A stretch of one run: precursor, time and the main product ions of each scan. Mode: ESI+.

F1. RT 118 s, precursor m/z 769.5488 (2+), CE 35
mz:
173.4639 173.4544 133.0861 177.1123 1457.8588 1021.9993 1031.1101 761.5331 365.8488 202.9309 180.2752 146.1124 146.1518 191.4662
rel_int:
100 78 67 38 16 14 14 13 12 11 11 11 11 10

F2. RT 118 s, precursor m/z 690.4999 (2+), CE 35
mz:
690.5005 673.4747 133.0860 173.4641 173.4546 177.1125 221.1386 794.2120 265.1658 215.2010 460.6112 280.9362 406.9683 681.9899
rel_int:
100 48 42 32 30 20 18 8 8 7 7 7 6 6

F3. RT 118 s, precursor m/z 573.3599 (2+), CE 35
mz:
173.4599 1024.6211 133.0859 329.1899 1007.5942 251.1436 177.1126 893.2300 590.2203 225.1282 593.4095 1096.0623 618.5681 165.1638
rel_int:
100 49 38 23 20 17 12 11 11 11 10 10 9 8

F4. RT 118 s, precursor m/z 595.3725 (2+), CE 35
mz:
1068.6476 173.4553 173.4648 133.0861 251.1431 225.1280 964.5797 373.2185 329.1898 477.2775 437.7955 177.1127 1024.3392 482.7395
rel_int:
100 80 61 48 24 23 21 17 16 15 14 12 12 12

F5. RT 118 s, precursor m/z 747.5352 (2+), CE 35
mz:
749.5438 173.4600 732.5194 133.0860 147.3555 177.1125 147.3651 147.3750 295.9413 147.3844 147.3349 314.3454 1294.8583 465.1021
rel_int:
100 45 33 24 15 15 10 9 8 7 7 7 7 7

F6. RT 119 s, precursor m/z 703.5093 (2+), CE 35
mz:
133.0860 687.4907 173.4629 177.1124 173.4533 221.1388 341.3422 273.2428 265.1650 309.1914 229.2172 547.3325 1037.7704 798.0632
rel_int:
100 53 44 43 15 12 12 10 10 8 7 7 7 7

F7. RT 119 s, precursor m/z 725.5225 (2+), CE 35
mz:
133.0860 177.1124 173.4595 221.1386 725.5226 147.3593 341.3424 385.3692 717.0078 199.1258 147.3492 397.2437 309.1920 229.6520
rel_int:
100 54 41 27 23 16 16 15 12 11 11 10 10 10

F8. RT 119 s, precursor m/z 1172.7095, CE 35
mz:
1172.7095 329.1898 251.1438 477.2801 177.1125 387.2834 327.8993 664.7777 610.4097 277.0860 509.0920 610.1902 330.2930
rel_int:
100 98 87 81 71 62 60 60 58 55 54 54 53

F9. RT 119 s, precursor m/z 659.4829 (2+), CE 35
mz:
133.0860 643.4633 177.1123 173.4554 173.4649 221.1385 117.0910 273.2431 309.1914 503.3093 353.2185 229.2164 131.0703 341.3409
rel_int:
100 68 50 38 26 18 14 10 10 8 8 7 7 7

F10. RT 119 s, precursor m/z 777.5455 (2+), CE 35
mz:
133.0859 177.1123 761.5284 221.1386 173.4548 173.4646 147.3569 769.5302 147.3660 147.3758 221.6403 134.0896 283.1751 770.0358
rel_int:
100 43 33 30 28 27 23 16 15 14 14 14 12 11

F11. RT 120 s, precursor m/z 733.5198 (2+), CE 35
mz:
133.0860 173.4597 177.1122 717.5005 147.3549 313.3105 221.1384 147.3650 199.1252 357.3363 131.0705 251.6650 147.3444 300.0695
rel_int:
100 58 51 34 24 19 17 14 12 10 10 10 10 9

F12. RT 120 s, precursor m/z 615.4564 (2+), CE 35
mz:
599.4370 133.0860 177.1122 173.4642 173.4546 221.1387 117.0910 459.2807 229.2165 273.2428 353.2185 134.0896 283.1760 199.1256
rel_int:
100 66 34 20 17 13 10 10 8 7 7 5 5 5

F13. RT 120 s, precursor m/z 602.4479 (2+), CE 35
mz:
602.4489 133.0860 585.4219 173.4627 177.1124 147.3596 147.3496 173.4536 259.2271 459.2811 221.1387 147.3692 247.6619 502.4320
rel_int:
100 82 73 41 39 27 15 14 14 13 11 9 9 9

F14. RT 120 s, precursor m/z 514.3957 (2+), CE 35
mz:
497.3697 133.0859 514.3961 177.1122 371.2288 173.4573 259.2271 215.2007 221.1385 283.1752 371.1645 327.2017 117.0910
rel_int:
100 57 43 30 27 16 11 11 7 6 6 6 6

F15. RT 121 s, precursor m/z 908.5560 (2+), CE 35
mz:
908.5535 173.4593 787.4633 329.1907 891.5266 251.1435 225.1280 477.2796 177.1123 683.3997 373.2171 253.1592 595.3345 891.6129
rel_int:
100 86 45 45 41 36 28 25 18 17 17 12 9 8

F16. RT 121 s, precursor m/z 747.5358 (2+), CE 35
mz:
133.0860 173.4606 177.1124 221.1386 385.3690 283.1747 730.5425 353.2185 131.0705 273.6783 341.3433 309.1912 488.1570 242.8728
rel_int:
100 93 54 27 15 11 10 9 9 9 8 7 7 7

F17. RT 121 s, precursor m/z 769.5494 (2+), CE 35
mz:
133.0860 173.4562 177.1124 221.1387 147.3594 769.5472 173.4655 147.3501 147.3398 341.3424 147.3691 937.0467 353.2186 131.0701
rel_int:
100 59 49 38 36 21 19 17 17 15 14 14 14 12

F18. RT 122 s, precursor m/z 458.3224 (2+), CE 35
mz:
173.4622 772.4704 121.0647 133.0860 165.0910 755.4457 177.1121 458.3202 378.3584 291.2325 400.0019 505.3275 209.1176 156.4755
rel_int:
100 52 45 33 28 19 18 16 14 14 12 12 12 12

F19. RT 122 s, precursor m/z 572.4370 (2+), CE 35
mz:
555.4105 572.4371 133.0858 177.1121 415.2549 221.1382 273.2425 173.4550 117.0909 229.2164 173.4647 371.2286 283.1747 134.0894
rel_int:
100 78 74 30 22 13 13 10 10 9 9 8 7 5

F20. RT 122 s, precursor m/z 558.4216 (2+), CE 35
mz:
541.3959 133.0860 558.4220 173.4614 177.1123 415.2562 147.3612 259.2270 221.1390 147.3510 215.2008 357.0500 497.3674 265.1648
rel_int:
100 75 61 35 30 22 15 13 12 10 9 9 8 7

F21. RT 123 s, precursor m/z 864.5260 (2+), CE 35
mz:
864.5261 173.4592 743.4376 847.4987 329.1904 639.3751 251.1435 177.1125 225.1277 477.2786 373.2166 353.2186 679.4125 221.1396
rel_int:
100 79 72 44 34 31 29 22 19 14 12 9 9 8

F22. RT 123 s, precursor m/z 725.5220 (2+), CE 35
mz:
133.0860 173.4619 177.1124 221.1386 960.5960 341.3433 385.3691 835.4855 297.3145 230.7096 397.2444 723.2169 725.5178 995.3442
rel_int:
100 67 53 34 20 17 15 15 15 13 13 13 12 12

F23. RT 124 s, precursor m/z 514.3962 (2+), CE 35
mz:
497.3695 133.0858 514.3960 371.2285 177.1121 173.4624 259.2270 215.2006 221.1382 479.3375 327.2017 453.3436 283.1751 173.4530
rel_int:
100 61 45 31 25 23 13 10 9 6 6 6 6 6

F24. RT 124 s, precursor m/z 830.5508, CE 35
mz:
227.2010 184.0738 830.5451 364.2734 458.7146 812.5507 282.0555 296.8368 331.2129 309.8044 284.6930 222.9139 307.7516 89.0597
rel_int:
100 30 16 14 14 14 13 13 13 13 13 13 12 11

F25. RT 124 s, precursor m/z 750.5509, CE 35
mz:
750.5432 89.0597 289.9617 333.3133 133.0860 343.2014 326.3845 128.1165 98.1367 112.8673
rel_int:
100 68 54 49 48 48 46 34 31 30

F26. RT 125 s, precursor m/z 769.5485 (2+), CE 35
mz:
133.0860 177.1124 221.1387 769.5474 173.4634 341.3422 385.3693 173.4541 761.0350 283.1762 175.0968 265.1649 309.1918 397.2438
rel_int:
100 48 32 27 24 14 13 11 10 10 9 9 9 9

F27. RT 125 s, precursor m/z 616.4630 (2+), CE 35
mz:
133.0860 616.4642 599.4375 177.1124 221.1387 173.4570 459.2816 117.0909 147.3604 229.2165 134.0895 283.1751 273.2432 309.1917
rel_int:
100 94 74 48 31 26 16 15 12 11 11 9 8 8

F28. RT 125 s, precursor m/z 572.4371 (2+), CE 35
mz:
555.4113 572.4373 133.0860 177.1123 173.4641 415.2552 173.4545 273.2431 117.0910 221.1382 632.5034 229.2166 283.1761 265.1653
rel_int:
100 75 66 34 25 22 21 9 9 8 6 6 5 5

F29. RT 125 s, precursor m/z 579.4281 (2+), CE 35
mz:
133.0860 177.1124 173.4616 221.1389 199.1256 313.3104 679.4136 117.0910 723.4401 243.1511 920.6912 661.6443 652.4155 591.3614
rel_int:
100 54 48 29 18 13 13 11 11 10 10 10 10 9

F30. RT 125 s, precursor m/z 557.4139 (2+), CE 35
mz:
133.0860 541.3958 173.4599 177.1124 221.1386 147.3525 523.3635 134.0892 227.1281 199.1254 147.3625 283.1756 373.2339 147.3733
rel_int:
100 59 55 52 25 20 17 17 15 14 14 14 11 10

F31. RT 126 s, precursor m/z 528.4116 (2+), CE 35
mz:
511.3849 528.4115 133.0859 371.2287 177.1122 173.4618 221.1386 273.2426 229.2164 467.3600 283.1756
rel_int:
100 49 47 23 20 11 9 9 7 5 5

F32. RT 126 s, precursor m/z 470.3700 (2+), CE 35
mz:
453.3434 133.0859 327.2017 177.1123 173.4614 470.3729 259.2266 184.0733 221.1385 453.3794 185.0771 409.3171 283.1766 134.0892
rel_int:
100 67 36 22 19 15 13 12 7 6 5 5 5 5

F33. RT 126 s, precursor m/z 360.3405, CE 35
mz:
324.3629 360.3401 186.2217 184.2061
rel_int:
100 82 8 7

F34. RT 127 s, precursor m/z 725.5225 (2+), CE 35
mz:
173.4581 133.0860 177.1121 221.1386 569.5543 888.1327 790.1196 390.8033 1280.7737 253.1706 650.5269 241.3796 642.8943 167.7004
rel_int:
100 35 15 8 7 7 7 7 6 6 6 6 6 6

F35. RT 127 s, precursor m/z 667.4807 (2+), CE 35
mz:
133.0860 173.4623 177.1126 970.8088 612.9971 955.5406 318.1383 389.2053 300.1247 367.8416 277.5308 210.9910 533.1655 357.8827
rel_int:
100 99 36 17 17 16 16 15 15 15 14 14 14 14

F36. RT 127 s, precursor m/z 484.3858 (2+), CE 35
mz:
467.3588 133.0859 327.2018 484.3853 177.1122 173.4584 273.2427 147.3548 283.1757 229.2164 239.1489 147.3650
rel_int:
100 39 30 22 20 16 8 8 6 6 4 4

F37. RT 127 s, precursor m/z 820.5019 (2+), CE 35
mz:
820.4996 699.4109 173.4601 595.3491 803.4736 329.1906 251.1435 225.1279 177.1124 373.2173 635.3855 477.2795 221.1391 253.1592
rel_int:
100 99 89 48 45 42 37 29 25 22 18 17 14 13

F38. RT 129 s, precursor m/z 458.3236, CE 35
mz:
458.3192 89.0598 284.1801 139.1503
rel_int:
100 98 59 58

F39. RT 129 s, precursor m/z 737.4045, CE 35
mz:
737.4073 409.1297 337.3684 548.5932 535.5467 455.3559 669.2540 157.0655 136.1619 91.0838
rel_int:
100 25 21 21 21 20 19 18 17 10

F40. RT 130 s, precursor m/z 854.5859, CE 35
mz:
854.5815 291.2321 184.0736 837.5552 335.2589 478.0192 196.0676 177.1125 130.9320 157.9819 121.0651 138.8740 198.0649 116.0071
rel_int:
100 37 37 30 20 20 19 17 17 16 15 15 14 11

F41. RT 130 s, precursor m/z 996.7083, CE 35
mz:
789.0856 926.3065 441.2603 848.2259 190.8521 246.2117 133.0860 203.1294
rel_int:
100 98 91 88 74 73 73 71

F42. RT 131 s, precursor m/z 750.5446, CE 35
mz:
750.5388 89.0598 133.0861 381.0731 184.0738 677.8292 192.2254 124.9084 118.0348 104.0501 86.1100
rel_int:
100 49 43 41 39 36 32 28 22 18 16

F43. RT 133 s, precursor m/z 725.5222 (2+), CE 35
mz:
133.0861 177.1122 173.4637 221.1387 173.4543 725.5226 341.3419 353.2173 243.1524 199.1254 1256.9130 717.0097 917.5757 305.4924
rel_int:
100 61 50 33 30 21 20 18 17 17 14 13 12 12

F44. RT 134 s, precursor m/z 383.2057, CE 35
mz:
383.2056 327.1422 84.0808 267.1199 164.9211 341.2553 182.8213 78.9616 310.9967 187.8530
rel_int:
100 4 4 3 2 2 2 2 1 1

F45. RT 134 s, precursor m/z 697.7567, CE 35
mz:
326.3785
rel_int:
100

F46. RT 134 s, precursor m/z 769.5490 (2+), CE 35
mz:
133.0859 177.1123 221.1388 173.4618 769.5463 341.3415 199.1253 385.3686 131.0703 1300.9319 309.1919 243.1517 283.1755 761.5356
rel_int:
100 53 30 19 19 14 12 9 8 8 8 8 8 8

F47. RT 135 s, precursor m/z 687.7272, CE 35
mz:
326.3787
rel_int:
100

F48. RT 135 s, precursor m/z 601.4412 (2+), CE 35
mz:
133.0860 177.1123 173.4634 221.1384 147.3595 173.4539 134.0895 314.3140 117.0911 147.3699 147.3494 785.4919 828.5186 357.3372
rel_int:
100 45 29 22 18 14 12 11 10 10 10 10 9 9

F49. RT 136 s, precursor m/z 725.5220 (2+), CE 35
mz:
133.0859 177.1122 173.4642 221.1385 173.4545 199.1251 385.3680 717.5060 341.3421 916.5680 131.0702 309.1924 717.0062 353.2178
rel_int:
100 54 30 26 25 21 13 12 12 11 11 11 11 11

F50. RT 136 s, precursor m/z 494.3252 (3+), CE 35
mz:
494.3250 184.0737 173.4594 476.3141 133.0862 139.1120 177.1126 311.2581
rel_int:
100 94 22 16 9 6 5 4

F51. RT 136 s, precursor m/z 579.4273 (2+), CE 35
mz:
133.0860 173.4592 177.1123 221.1385 450.2762 117.0910 723.4409 920.6914 921.6832 876.6620 767.4637 313.3107 696.4363 199.1254
rel_int:
100 83 63 32 17 14 13 12 12 12 10 10 9 9

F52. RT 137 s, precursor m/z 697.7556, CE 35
mz:
326.3786
rel_int:
100

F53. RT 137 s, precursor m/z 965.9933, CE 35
mz:
326.3785 133.0858 326.3565
rel_int:
100 9 4

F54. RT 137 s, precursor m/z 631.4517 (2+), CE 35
mz:
173.4568 133.0860 177.1127 173.4657 765.5405 234.3497 482.1283 492.2325 276.6694 506.3158 301.0567 612.6090 265.6317 313.6576
rel_int:
100 29 23 19 14 13 13 13 12 12 12 12 11 11

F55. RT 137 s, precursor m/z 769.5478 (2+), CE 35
mz:
133.0860 173.4608 177.1123 769.5484 341.3423 221.1388 1256.8998 385.3691 761.5368 960.5966 353.2180 199.1255 161.1172 1181.7310
rel_int:
100 62 58 25 24 14 13 11 11 10 10 9 9 9

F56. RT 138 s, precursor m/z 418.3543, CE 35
mz:
89.0598 67.9781 249.9237 129.9045 133.1628
rel_int:
100 100 89 88 87

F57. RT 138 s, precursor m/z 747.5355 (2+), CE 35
mz:
173.4555 133.0860 173.4650 177.1125 221.1388 476.8145 626.6813 506.8943 328.7700 305.5256 285.3519 407.3378 268.6620 131.0704
rel_int:
100 94 67 46 18 15 14 13 13 12 12 12 12 12

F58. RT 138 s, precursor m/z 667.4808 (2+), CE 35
mz:
173.4588 133.0859 177.1122 221.1379 229.6512 313.3101 557.0367 322.4326 618.6454 156.8585 397.2436 243.1516 254.4092 199.1261
rel_int:
100 47 16 9 9 9 8 8 8 8 8 7 7 7

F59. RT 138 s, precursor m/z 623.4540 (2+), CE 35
mz:
173.4569 133.0860 221.1389 177.1125 173.4660 199.1254 885.3506 1008.1533 459.1125 221.6406 353.2173 178.1156 353.3996 172.6996
rel_int:
100 55 22 20 17 11 10 9 9 9 9 8 8 8

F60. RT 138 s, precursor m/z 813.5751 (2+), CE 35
mz:
173.4624 147.3633 147.3533 147.3724 147.3429 518.3206 173.4533 1017.8043 370.7578 266.8960 177.1124 447.4775 184.0729 450.6563
rel_int:
100 50 37 30 27 25 22 22 21 20 19 19 19 19

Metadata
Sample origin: Homo sapiens
Instrument: Obitrap ID-X Tribrid
Time: 2-10 days (fresh, pre-placement)
Clinical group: deceased body donor
Method: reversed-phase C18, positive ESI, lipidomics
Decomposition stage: Fresh
Material: tibial bone
Study: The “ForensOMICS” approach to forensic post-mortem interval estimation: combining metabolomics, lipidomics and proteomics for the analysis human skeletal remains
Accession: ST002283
